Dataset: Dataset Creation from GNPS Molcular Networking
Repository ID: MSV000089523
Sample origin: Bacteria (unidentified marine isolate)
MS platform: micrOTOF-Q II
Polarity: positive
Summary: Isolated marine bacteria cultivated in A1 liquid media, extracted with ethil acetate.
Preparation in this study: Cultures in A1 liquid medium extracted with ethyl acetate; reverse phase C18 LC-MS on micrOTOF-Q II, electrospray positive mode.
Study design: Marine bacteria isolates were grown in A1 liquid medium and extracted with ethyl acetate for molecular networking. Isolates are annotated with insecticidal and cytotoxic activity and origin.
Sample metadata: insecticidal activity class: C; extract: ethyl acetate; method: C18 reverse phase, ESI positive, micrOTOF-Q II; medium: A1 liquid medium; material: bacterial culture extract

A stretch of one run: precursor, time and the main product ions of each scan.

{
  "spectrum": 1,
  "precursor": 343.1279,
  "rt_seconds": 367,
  "mz_array": [94.0364,96.0355,105.0591,106.0582,115.0431,123.0769,124.0936,133.0909,136.0727,139.0461,154.0632,159.0603,230.9006,265.0981,267.0975,278.0981,279.0998,294.0820,297.0175,305.1050,315.0333,319.0523,323.0558,325.1277,327.1954,341.1767,341.2754,343.1296],
  "intensity_array": [15,14,13,15,14,14,25,23,15,25,15,15,14,14,23,22,13,23,14,15,16,15,14,32,219,21,89,999]
}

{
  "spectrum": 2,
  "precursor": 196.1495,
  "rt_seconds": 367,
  "mz_array": [93.0469,94.0616,95.0542,97.0586,98.0577,100.0722,104.0455,106.0594,107.0794,109.0901,112.0188,112.9723,113.0664,120.0985,121.0694,122.0708,123.0762,124.1107,125.0899,126.0154,131.0684,135.0873,136.0887,137.1005,138.1157,141.1407,152.1052,167.0847],
  "intensity_array": [130,120,145,142,999,515,123,111,171,171,168,123,177,145,291,936,310,866,168,111,237,357,228,278,117,155,120,161]
}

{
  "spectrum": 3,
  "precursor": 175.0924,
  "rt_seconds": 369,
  "mz_array": [90.9641,91.8754,102.0397,103.0513,104.0442,108.0578,109.0245,117.0506,120.0940,121.9627,130.0624,131.0670,132.0609,146.0764,158.0622],
  "intensity_array": [102,78,204,999,580,180,121,188,106,114,670,302,133,149,114]
}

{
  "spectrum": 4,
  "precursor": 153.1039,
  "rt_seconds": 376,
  "mz_array": [91.0512,94.0280,95.0513,107.0635,108.0093,108.0630,120.0660,121.0636,123.0868,135.0922,137.0934,138.1176],
  "intensity_array": [529,313,328,462,119,999,693,186,813,589,365,313]
}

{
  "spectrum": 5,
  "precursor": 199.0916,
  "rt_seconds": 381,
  "mz_array": [101.0447,102.0423,103.0518,115.0450,117.0700,119.0443,121.0394,125.0369,126.0445,127.0530,128.0493,129.0473,130.0559,140.0484,141.0528,143.0473,145.0653,146.0627,153.0535,154.0639,155.0598,156.0701,170.0533,179.0701,180.0572,181.0768,182.0801],
  "intensity_array": [47,89,237,65,71,69,50,58,441,828,835,288,69,41,127,75,210,137,293,717,999,92,52,45,47,932,88]
}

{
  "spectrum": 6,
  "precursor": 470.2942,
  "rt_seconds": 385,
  "mz_array": [96.0420,113.0702,114.0443,114.1222,115.0803,124.1098,130.0646,131.0621,132.0768,136.1074,143.0738,154.0658,154.1390,159.1042,167.0225,225.1174,226.1687,227.1365,259.1258,266.0865,301.0884,326.1020,330.0657,376.1504,380.1553,423.0354,425.2322,451.1507],
  "intensity_array": [53,73,53,79,57,169,999,105,48,74,53,75,55,47,71,62,53,282,49,98,47,47,63,53,54,58,57,59]
}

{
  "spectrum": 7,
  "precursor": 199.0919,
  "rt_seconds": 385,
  "mz_array": [101.0369,103.0505,115.0420,117.0573,119.0427,126.0436,127.0529,128.0487,129.0483,130.0644,141.0528,145.0651,146.0644,152.0485,153.0579,154.0642,155.0602,156.0651,179.0599,181.0780,182.0761],
  "intensity_array": [53,184,54,85,54,374,999,819,288,110,74,185,221,45,270,653,973,118,50,479,98]
}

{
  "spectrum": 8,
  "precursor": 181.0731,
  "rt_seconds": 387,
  "mz_array": [77.0385,91.0456,93.0636,94.0571,95.0594,99.0082,103.0473,104.0464,107.0566,110.0476,112.0361,115.0588,118.0678,121.0624,122.0610,123.9892,125.0367,127.0499,128.0446,129.0375,136.1022,146.0576,153.1029,154.0733,155.0806,174.9577],
  "intensity_array": [123,244,232,277,95,97,452,99,85,185,78,88,107,999,114,50,92,114,92,161,80,62,66,69,90,71]
}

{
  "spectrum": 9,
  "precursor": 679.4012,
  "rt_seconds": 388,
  "mz_array": [122.0716,256.1290,277.0989,287.1124,290.0937,299.0841,330.1234,337.0586,342.1527,364.8071,384.0562,398.2194,404.1272,410.1418,437.0950,451.0612,452.1349,453.0635,453.2866,454.1301,454.2837,455.2292,456.1139,484.1111,508.2199,515.0202,607.3746,663.4180],
  "intensity_array": [566,445,518,421,481,457,421,457,421,541,578,445,433,590,566,831,867,457,710,987,999,445,806,445,433,433,554,470]
}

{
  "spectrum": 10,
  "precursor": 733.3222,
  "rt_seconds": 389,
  "mz_array": [281.0522,299.0727,301.0680,341.0641,348.0899,364.0878,365.1017,366.1140,464.1110,505.1797,506.1781,507.1864,508.1913,524.1984,525.1777,530.2238,548.2142,549.2211,550.2194],
  "intensity_array": [52,78,41,52,84,42,45,42,41,93,999,600,182,151,151,42,148,55,41]
}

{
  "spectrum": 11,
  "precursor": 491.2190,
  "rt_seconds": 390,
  "mz_array": [103.0463,120.0763,139.0464,139.1297,144.0780,199.0694,263.0115,263.1429,265.1038,266.0844,292.0936,304.1792,311.1357,323.1455,324.1375,331.1337,332.1890,334.1256,348.1618,355.1230,377.1198,396.1238,420.1100,430.1030,462.1109,475.1970,489.1016,489.2365],
  "intensity_array": [263,203,378,331,216,230,236,391,446,999,290,250,257,331,257,324,331,324,223,533,439,243,250,263,263,243,236,209]
}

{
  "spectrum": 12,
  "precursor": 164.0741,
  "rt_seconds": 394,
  "mz_array": [85.9970,92.9914,93.0535,95.0371,103.0501,104.0482,105.0630,105.8471,106.0792,110.0608,117.0511,120.0417,121.0666,122.0565,128.0232],
  "intensity_array": [90,43,274,267,681,110,999,60,314,157,144,474,97,144,114]
}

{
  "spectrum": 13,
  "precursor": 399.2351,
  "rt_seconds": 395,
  "mz_array": [109.0696,144.0818,145.0953,173.0994],
  "intensity_array": [40,999,48,52]
}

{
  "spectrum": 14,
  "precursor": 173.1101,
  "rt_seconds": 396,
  "mz_array": [91.0489,102.0406,103.0508,115.0532,116.0579,117.0592,118.0679,128.0477,129.0475,142.0643,143.0732,144.0795,145.0815],
  "intensity_array": [47,95,171,472,126,175,48,114,43,49,114,999,159]
}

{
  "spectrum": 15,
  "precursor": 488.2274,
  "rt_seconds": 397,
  "mz_array": [136.0695,144.0792,145.0813,146.0799,154.0832,156.0934,169.9875,173.1148,178.9342,252.0971,254.0907,255.1093,266.1337,269.0971,270.1217,271.1292,288.1353,298.1169,299.1270,310.0923,316.1268,320.1146,344.1850,378.0771,387.0942,471.0906,473.1439,488.2251],
  "intensity_array": [61,999,135,67,67,51,63,72,61,58,57,51,52,52,72,54,54,452,88,58,179,54,57,53,63,54,57,99]
}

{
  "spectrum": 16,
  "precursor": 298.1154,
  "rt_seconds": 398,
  "mz_array": [98.0540,101.0352,109.0663,113.0661,114.0530,115.0476,119.0179,122.0670,130.0814,133.0620,137.0528,146.0555,154.0571,155.0741,233.9899,256.1982,265.2819,270.1318,271.0967,279.1035,280.0961,281.0810,282.0925,283.0955,283.3322,284.1478,296.0370,296.1951],
  "intensity_array": [293,71,357,307,357,71,278,250,193,136,300,300,221,278,121,57,64,228,307,221,128,464,57,999,121,343,157,300]
}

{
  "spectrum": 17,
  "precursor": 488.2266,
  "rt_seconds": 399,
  "mz_array": [95.0577,99.0478,123.0749,125.0644,144.0780,145.0787,146.0825,173.1183,270.1023,283.0477,298.1183,316.1230,317.0882,445.1601,467.1674,473.2311,486.2383],
  "intensity_array": [46,42,55,41,999,118,42,88,53,41,445,59,41,91,53,53,41]
}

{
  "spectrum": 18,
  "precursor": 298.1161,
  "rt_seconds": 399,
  "mz_array": [91.0455,96.0688,116.0434,117.0539,118.0616,120.0788,123.0635,130.0577,146.0576,158.0068,228.0517,253.1599,255.1120,259.0859,263.0996,266.1025,267.1647,269.1622,269.8647,278.0669,279.1331,281.1073,282.1985,283.1129,283.7096,284.7442,285.0495,296.1164],
  "intensity_array": [281,226,342,246,185,192,253,192,240,116,185,267,240,164,315,151,144,363,144,212,205,999,164,274,219,144,130,472]
}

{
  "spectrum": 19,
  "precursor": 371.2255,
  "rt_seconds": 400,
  "mz_array": [94.0578,107.0846,108.0372,109.0435,110.0891,121.0771,124.0484,252.0896,260.1151,263.0836,281.0937,284.1026,292.1585,294.1393,295.0083,295.1892,299.0891,301.0624,302.0455,310.0710,323.1395,333.1104,353.1478,354.1644,355.2531,364.1145,369.1294,369.1890],
  "intensity_array": [433,443,453,361,834,422,422,484,319,463,587,422,412,371,371,670,361,309,381,361,330,536,330,999,381,371,752,906]
}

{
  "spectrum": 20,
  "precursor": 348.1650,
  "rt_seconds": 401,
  "mz_array": [97.0276,99.0385,103.0554,105.0637,109.0787,127.0284,131.0592,136.0645,148.0679,151.0936,167.0495,259.1217,275.1405,276.2043,280.1042,281.1017,287.1193,288.1137,304.1526,305.1314,308.0757,319.1032,329.0967,333.2978,339.9831,340.9771,346.1554,348.1657],
  "intensity_array": [22,23,22,22,26,24,19,55,20,24,21,23,21,21,174,37,19,27,18,23,19,37,19,18,23,21,77,999]
}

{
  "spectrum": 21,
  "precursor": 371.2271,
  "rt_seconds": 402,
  "mz_array": [96.0554,97.0592,104.0557,108.0407,109.0495,110.0589,112.0520,122.0613,137.0527,144.0757,159.0944,256.0966,269.0739,272.1005,280.0898,294.0551,296.1284,306.1894,308.1111,328.0902,337.2089,340.1980,352.1754,353.1159,354.1314,356.1075,368.3351,369.1594],
  "intensity_array": [263,271,387,418,310,294,333,317,395,341,379,387,356,271,534,294,325,310,348,627,402,356,279,302,325,735,302,999]
}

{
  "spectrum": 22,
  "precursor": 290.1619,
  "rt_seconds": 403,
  "mz_array": [92.0457,99.0212,103.0565,104.0430,107.0358,108.0581,110.0774,119.0300,121.0528,123.0832,124.0166,129.0139,130.0662,136.0615,137.0520,143.0861,222.1100,260.1306,262.0703,270.0925,271.0424,271.2721,272.0175,272.1316,273.1175,274.1789,275.1798,290.1586],
  "intensity_array": [38,42,26,26,28,14,41,122,29,35,14,30,272,190,42,38,27,40,49,23,43,16,15,18,25,47,33,999]
}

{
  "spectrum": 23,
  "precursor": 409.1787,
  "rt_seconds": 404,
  "mz_array": [90.9463,117.0655,122.0518,144.0766,173.1058,264.1022,267.1002,269.1038,279.0781,281.0223,281.1234,282.1415,288.1523,302.1147,311.1023,318.2262,320.0468,321.1097,328.1894,335.0872,338.0714,344.2746,348.1602,372.1753,375.1223,375.2843,391.1296,407.1824],
  "intensity_array": [124,171,149,999,205,109,115,146,158,143,130,158,140,158,158,130,109,109,121,115,161,140,127,164,133,115,133,369]
}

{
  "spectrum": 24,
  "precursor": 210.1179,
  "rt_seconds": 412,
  "mz_array": [91.0498,92.0547,95.0446,105.0652,107.0454,108.0509,119.0479,120.0527,123.0821,136.0478,151.0757],
  "intensity_array": [999,105,146,47,402,80,463,55,51,79,741]
}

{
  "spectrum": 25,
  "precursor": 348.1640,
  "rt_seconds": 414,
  "mz_array": [94.0428,98.0558,119.0351,120.0797,124.0390,136.0592,137.0498,262.0869,280.1034,281.0995,282.0599,293.1019,296.0617,297.1405,311.0975,328.1659,346.1573,348.1653],
  "intensity_array": [12,11,24,18,11,91,18,19,250,50,107,10,10,11,11,16,23,999]
}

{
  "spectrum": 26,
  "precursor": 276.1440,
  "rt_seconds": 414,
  "mz_array": [94.0359,95.0566,97.0291,105.0662,107.0412,108.0550,109.0493,119.0386,120.0336,123.0726,129.0681,134.0576,136.0721,144.0873,162.1253,171.0909,208.0868,209.0777,220.0769,256.1495,256.8984,257.1087,260.0678,269.0948,274.0992,276.1453],
  "intensity_array": [53,59,62,59,60,43,35,51,42,69,46,51,99,31,17,52,35,40,56,34,33,100,35,42,47,999]
}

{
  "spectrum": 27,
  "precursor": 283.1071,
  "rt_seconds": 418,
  "mz_array": [99.0853,120.0783,121.0778,122.0555,123.0706,125.0692,126.1291,128.1083,130.0583,134.0900,142.0624,157.0789,167.0701,182.0709,185.0952,193.0705,197.1308,239.0780,249.1039,265.1280,266.1029,267.1100,268.1037,269.1506],
  "intensity_array": [52,55,40,88,101,42,42,55,59,42,48,43,88,46,62,48,43,42,40,122,43,999,43,40]
}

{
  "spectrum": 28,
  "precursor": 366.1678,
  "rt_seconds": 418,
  "mz_array": [105.0704,126.0278,127.0446,136.0588,146.0666,148.9700,256.0995,263.0976,265.1629,270.1212,277.0654,278.0517,280.0986,283.1045,284.9927,292.1058,298.1083,310.1117,320.1237,330.1331,331.0949,347.1435,348.1626,349.1628,351.1363,363.9926,364.1553,366.1724],
  "intensity_array": [37,31,34,280,41,36,27,34,30,30,27,29,31,31,29,73,148,77,31,33,29,48,392,94,27,29,108,999]
}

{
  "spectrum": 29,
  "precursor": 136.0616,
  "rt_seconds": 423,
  "mz_array": [97.0340],
  "intensity_array": [999]
}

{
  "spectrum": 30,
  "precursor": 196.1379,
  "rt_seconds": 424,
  "mz_array": [91.0476,93.0548,94.0599,95.0573,103.0638,106.0593,108.0380,109.0578,110.0515,113.0414,121.9833,122.0552,126.0796,130.0569,136.0690,147.0783,168.0786,178.0241],
  "intensity_array": [96,385,727,82,86,125,78,100,119,108,47,999,84,70,106,72,55,65]
}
